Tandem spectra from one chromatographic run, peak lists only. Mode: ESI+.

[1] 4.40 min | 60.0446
60.0446 / 100.0; 54.0058 / 1.5

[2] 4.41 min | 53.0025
53.0025 / 100.0; 51.0233 / 2.9; 50.0155 / 1.0

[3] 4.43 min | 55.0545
55.0545 / 100.0; 53.0389 / 37.7; 53.0025 / 16.2

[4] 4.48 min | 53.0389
53.0389 / 100.0; 51.0233 / 8.8; 50.0154 / 2.7

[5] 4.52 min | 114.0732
72.9371 / 100.0; 90.9476 / 64.5; 91.0573 / 51.2; 108.9582 / 16.5; 73.0467 / 13.2;
72.0807 / 6.9; 71.0321 / 1.9; 86.0601 / 1.6; 68.0495 / 1.6; 97.0113 / 1.4;
55.9346 / 1.3; 93.0367 / 1.2

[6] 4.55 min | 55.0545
55.0545 / 100.0; 53.0389 / 37.6; 53.0025 / 17.9; 51.0233 / 2.5

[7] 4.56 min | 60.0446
60.0527 / 100.0; 60.0446 / 71.1; 60.0810 / 43.1; 59.9303 / 0.8

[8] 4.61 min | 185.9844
126.0547 / 100.0; 113.9636 / 52.6; 106.0649 / 50.1; 168.0498 / 40.1; 114.0549 / 39.9

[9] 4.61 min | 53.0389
53.0389 / 100.0; 51.0233 / 6.5; 50.0155 / 2.8

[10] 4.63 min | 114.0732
72.9371 / 100.0; 90.9476 / 63.6; 91.0572 / 53.5; 108.9581 / 16.9; 73.0467 / 13.0;
72.0808 / 7.0; 55.9346 / 1.9; 68.0496 / 1.7; 86.0601 / 1.3; 71.0321 / 1.0

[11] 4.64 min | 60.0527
60.0527 / 100.0; 54.0058 / 0.8; 56.9980 / 0.8

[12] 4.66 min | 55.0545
55.0545 / 100.0; 53.0389 / 37.4; 53.0025 / 15.7; 51.0234 / 2.1

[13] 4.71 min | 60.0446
60.0446 / 100.0; 54.0059 / 1.8

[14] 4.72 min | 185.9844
126.0550 / 100.0; 106.0647 / 40.5; 85.0283 / 40.1; 84.0445 / 38.3; 114.0551 / 34.3;
168.0471 / 30.3; 138.0532 / 28.6; 55.9376 / 28.5

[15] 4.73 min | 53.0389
53.0389 / 100.0; 51.0233 / 6.8; 50.0154 / 2.6

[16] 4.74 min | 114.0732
72.9371 / 100.0; 90.9476 / 61.1; 91.0572 / 59.8; 108.9582 / 16.0; 73.0467 / 12.4;
72.0808 / 7.6; 93.0369 / 1.8; 68.0495 / 1.7; 55.9346 / 1.5; 86.0599 / 1.1

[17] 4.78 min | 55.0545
55.0545 / 100.0; 53.0389 / 39.2; 53.0025 / 13.8; 51.0233 / 0.9

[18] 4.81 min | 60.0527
60.0527 / 100.0; 54.0060 / 1.1

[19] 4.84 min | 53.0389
53.0389 / 100.0; 51.0233 / 7.4; 50.0154 / 2.5

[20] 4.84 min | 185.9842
126.0551 / 100.0; 106.0649 / 52.4; 85.0279 / 45.9; 114.0554 / 44.9; 113.9644 / 38.1;
89.9979 / 31.2; 57.8906 / 26.0

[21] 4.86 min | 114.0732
72.9371 / 100.0; 90.9476 / 64.2; 91.0573 / 53.1; 108.9583 / 16.7; 73.0468 / 12.7;
72.0808 / 7.4; 68.0496 / 1.4; 55.9347 / 1.3; 86.0713 / 1.1; 93.0366 / 1.0

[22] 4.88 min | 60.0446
60.0527 / 100.0; 60.0446 / 70.4; 60.0810 / 52.4; 59.9305 / 0.7

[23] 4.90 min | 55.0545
55.0545 / 100.0; 53.0389 / 38.5; 53.0025 / 15.9; 51.0232 / 1.7

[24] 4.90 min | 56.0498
56.0498 / 100.0; 54.0422 / 7.0; 54.0059 / 1.8; 53.0025 / 1.1

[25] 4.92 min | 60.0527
60.0527 / 100.0; 54.0058 / 1.4

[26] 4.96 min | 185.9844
128.0705 / 100.0; 168.0476 / 64.6; 126.0549 / 60.7; 85.0281 / 36.5; 113.9640 / 36.4;
114.0551 / 34.9; 140.0694 / 34.5; 106.0650 / 32.6; 143.9648 / 31.4; 144.0648 / 28.5

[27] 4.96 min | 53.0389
53.0389 / 100.0; 51.0233 / 6.6; 50.0154 / 2.4

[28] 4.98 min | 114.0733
72.9371 / 100.0; 90.9476 / 63.7; 91.0573 / 55.5; 108.9582 / 17.3; 73.0468 / 13.2;
72.0808 / 7.1; 55.9346 / 1.5; 86.0601 / 1.2; 93.0364 / 1.1; 68.0495 / 1.0

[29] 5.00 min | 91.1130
73.0468 / 100.0; 72.9371 / 86.1; 91.1131 / 40.6; 79.0209 / 28.4; 81.0002 / 20.0;
62.9899 / 12.8; 61.0107 / 12.7; 65.0387 / 9.6; 75.0260 / 4.9; 74.0867 / 4.4;
77.0051 / 2.6; 55.0545 / 2.5; 58.0234 / 2.1

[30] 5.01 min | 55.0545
55.0545 / 100.0; 53.0389 / 36.4; 53.0025 / 17.2; 51.0233 / 2.2

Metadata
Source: Homo sapiens
Sample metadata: method: LC-MS/MS positive, data-dependent MS2 setting IE0; material: serum
Study: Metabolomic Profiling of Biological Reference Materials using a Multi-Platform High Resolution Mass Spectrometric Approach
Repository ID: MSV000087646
